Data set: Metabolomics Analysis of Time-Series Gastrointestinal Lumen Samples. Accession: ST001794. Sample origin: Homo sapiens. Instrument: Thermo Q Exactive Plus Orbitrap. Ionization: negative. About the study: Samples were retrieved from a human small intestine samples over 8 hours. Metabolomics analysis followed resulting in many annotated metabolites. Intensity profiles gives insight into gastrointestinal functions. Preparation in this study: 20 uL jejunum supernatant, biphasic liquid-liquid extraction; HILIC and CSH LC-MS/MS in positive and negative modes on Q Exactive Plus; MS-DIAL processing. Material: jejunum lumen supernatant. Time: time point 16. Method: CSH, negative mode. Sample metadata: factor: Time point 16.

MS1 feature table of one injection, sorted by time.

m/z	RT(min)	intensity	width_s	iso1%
450.3138	3.58	1.5e5	5	-
184.8775	3.58	1.4e5	2	-
297.1519	3.58	1.3e5	4	-
776.4972	3.58	1.3e5	2	-
212.1265	3.59	7.0e5	4	-
483.3261	3.59	2.0e5	11	-
437.3622	3.59	1.9e5	2	-
159.9740	3.59	1.7e5	29	-
507.3752	3.59	1.5e5	3	-
121.0279	3.59	1.4e5	3	-
712.4920	3.60	5.6e5	3	38
212.9263	3.60	3.4e5	6	-
211.2260	3.60	2.6e5	6	-
157.0854	3.60	1.7e5	4	-
686.5343	3.61	7.4e5	3	48
213.0218	3.61	1.4e5	4	-
557.4555	3.62	3.2e5	4	-
213.1350	3.62	1.6e5	8	-
209.9333	3.62	1.4e5	5	-
236.9702	3.62	1.4e5	4	-
332.2694	3.62	1.3e5	4	-
440.2842	3.62	1.3e5	4	-
902.5121	3.63	1.5e5	3	-
445.3524	3.63	1.4e5	8	-
139.0054	3.64	6.0e5	8	-
135.0342	3.64	2.1e5	4	-
648.3694	3.64	1.4e5	3	-
288.9076	3.64	3.4e5	29	-
339.3255	3.65	4.2e5	4	15
137.0257	3.65	2.1e5	2	-
447.2169	3.65	1.5e5	5	-
700.4904	3.65	1.1e5	2	-
812.5179	3.66	6.3e5	2	61
583.3754	3.66	3.5e5	3	34
607.4198	3.66	2.5e5	2	-
135.0342	3.66	2.2e5	6	-
242.9841	3.66	9.8e4	2	-
212.0134	3.67	6.4e5	6	-
794.5530	3.67	2.9e5	2	54
212.0510	3.67	2.4e5	5	-
619.4196	3.67	1.9e5	2	-
215.0810	3.67	1.1e5	9	-
573.4138	3.67	9.9e4	2	-
143.0697	3.68	9.2e4	5	-
618.4759	3.69	1.4e5	2	-
212.1023	3.69	8.9e4	4	-
769.5009	3.70	5.4e5	4	50
347.2944	3.70	4.1e5	2	-
116.9708	3.71	1.7e5	8	-
796.5230	3.72	2.2e5	3	54
414.8859	3.73	1.7e5	4	-
240.9444	3.73	8.9e4	6	-
214.0647	3.73	1.5e5	3	-
374.2999	3.73	1.4e5	2	-
336.3261	3.73	1.4e5	2	-
440.2843	3.73	1.3e5	2	-
441.2792	3.73	1.2e5	4	-
465.3239	3.73	1.1e5	4	-
474.8517	3.73	1.0e5	7	-
142.0394	3.73	9.5e4	7	-
396.3467	3.74	5.7e5	2	31
372.3023	3.74	3.8e5	2	-
212.0545	3.74	3.0e5	6	-
459.3254	3.74	2.8e5	3	37
445.3523	3.74	2.2e5	3	-
492.3604	3.74	1.8e5	3	-
165.0393	3.74	1.2e5	2	-
373.3097	3.75	7.3e5	2	22
482.3312	3.75	2.4e5	4	-
393.2835	3.75	1.9e5	7	-
409.2887	3.75	1.8e5	3	-
212.0213	3.75	5.0e5	2	-
137.0258	3.75	2.3e5	7	-
440.9475	3.75	1.1e5	5	-
395.2754	3.75	9.3e4	3	-
116.9268	3.76	1.3e5	4	-
316.1029	3.76	1.3e5	4	-
557.4556	3.77	3.8e5	13	32
631.4922	3.77	2.8e5	14	46
211.2245	3.77	2.5e5	3	-
434.3368	3.77	1.5e5	5	-
765.5142	3.77	1.3e5	1	36
496.3445	3.77	1.1e5	2	-
211.0658	3.77	1.0e5	4	-
407.2818	3.77	8.2e5	3	24
485.2590	3.77	3.1e5	2	17
369.2522	3.77	2.2e5	2	-
475.2998	3.77	1.4e5	3	-
643.5685	3.77	1.3e5	2	-
379.2814	3.78	1.6e5	2	-
284.9893	3.78	1.0e5	28	-
140.9998	3.79	7.3e5	16	-
336.9629	3.79	1.4e5	2	-
137.0258	3.80	2.3e5	4	-
791.5298	3.81	7.4e5	3	58
212.0207	3.81	7.3e5	2	-
633.5069	3.81	2.2e5	2	46
287.9103	3.81	1.3e5	9	-
292.9449	3.81	1.3e5	3	-
176.9478	3.82	3.5e5	97	-
209.9334	3.82	1.2e5	2	-
418.9114	3.82	1.4e5	2	-
370.8671	3.82	1.3e5	2	-
764.5487	3.83	1.9e5	2	31
624.4103	3.83	1.4e5	3	-
213.1325	3.83	1.4e5	13	-
607.4198	3.85	2.9e5	3	41
561.4143	3.85	1.4e5	3	-
507.3727	3.85	1.3e5	5	-
878.5121	3.85	1.1e5	2	-
139.0054	3.86	6.1e5	4	-
213.0188	3.86	1.5e5	5	-
648.3690	3.86	1.4e5	3	-
178.6268	3.86	1.1e5	2	-
135.0343	3.86	2.3e5	8	-
822.5244	3.86	2.2e5	2	56
334.1052	3.86	1.0e5	4	-
220.0189	3.87	2.0e5	6	-
212.0467	3.87	1.8e5	8	-
508.3474	3.87	1.5e5	3	-
242.9843	3.88	1.1e5	6	-
209.0032	3.89	1.2e5	10	-
588.4648	3.89	1.2e5	2	-
559.4709	3.89	1.7e5	5	-
633.4353	3.90	4.5e5	4	46
214.0648	3.90	1.5e5	8	-
175.9517	3.90	1.1e5	4	-
364.8879	3.90	9.0e4	10	-
212.1249	3.91	3.0e5	4	-
507.3737	3.92	1.4e5	3	-
411.3831	3.92	9.8e4	3	-
137.0258	3.93	1.7e5	3	-
764.5483	3.93	1.3e5	2	-
129.0905	3.93	9.6e4	3	-
135.0343	3.94	2.0e5	4	-
714.5659	3.94	1.4e5	2	-
116.9708	3.94	1.7e5	7	-
142.0186	3.96	3.4e5	73	-
796.5234	3.97	5.0e5	3	40
118.0282	3.97	1.7e5	6	-
126.9996	3.98	7.3e5	31	-
913.5813	3.98	3.9e5	3	63
978.5930	3.99	1.1e5	2	-
951.5729	4.00	9.4e5	3	57
771.5165	4.00	5.2e5	3	59
766.5364	4.00	1.1e5	2	-
336.9630	4.00	1.1e5	4	-
720.5224	4.00	6.4e5	3	39
276.9418	4.00	1.2e5	3	-
196.0236	4.00	9.6e4	16	-
745.5007	4.02	7.6e5	6	38
599.4068	4.02	5.6e5	3	30
623.4485	4.02	2.6e5	5	37
146.0231	4.02	9.7e4	3	-
137.0257	4.03	1.8e5	4	-
126.9996	4.03	6.8e5	2	-
442.3967	4.03	1.4e5	2	-
135.0342	4.04	2.3e5	13	-
780.5278	4.04	2.1e5	3	-
649.4301	4.04	1.6e5	4	-
857.5157	4.05	2.1e5	3	-
445.3521	4.05	2.0e5	2	-
507.3733	4.05	1.8e5	4	-
508.3480	4.05	1.6e5	4	-
230.0477	4.05	1.3e5	3	-
344.1342	4.05	1.3e5	5	-
491.3576	4.06	8.5e5	3	42
638.4251	4.06	6.8e5	3	48
767.5296	4.06	6.6e5	3	43
575.4301	4.06	5.6e5	4	28
449.3108	4.06	4.9e5	4	37
651.4445	4.06	1.7e5	2	-
403.3050	4.06	1.7e5	3	-
386.3413	4.06	1.7e5	2	-
557.4559	4.06	1.4e5	2	-
152.8516	4.06	1.3e5	3	-
618.4351	4.06	1.3e5	3	-
660.4460	4.06	1.2e5	3	-
648.3685	4.06	1.2e5	3	-
297.1518	4.06	1.2e5	3	-
152.8552	4.06	1.1e5	3	-
158.8628	4.06	8.9e4	3	-
358.9937	4.07	1.1e5	3	-
159.9740	4.07	2.3e5	8	-
394.2615	4.07	1.7e5	5	-
226.0894	4.07	1.2e5	4	-
197.0472	4.08	1.5e5	7	-
325.3099	4.09	9.0e5	3	25
690.5057	4.09	2.6e5	4	-
212.0477	4.09	1.6e5	11	-
358.9447	4.09	1.4e5	16	-
137.0259	4.09	2.0e5	3	-
440.9473	4.09	1.2e5	3	-
215.0809	4.10	9.6e4	5	-
119.0234	4.11	1.0e5	11	-
653.5081	4.12	1.6e5	3	-
793.5457	4.13	3.3e5	3	41
425.3622	4.13	2.0e5	2	-
883.5294	4.13	1.2e5	3	-
212.1024	4.13	1.1e5	7	-
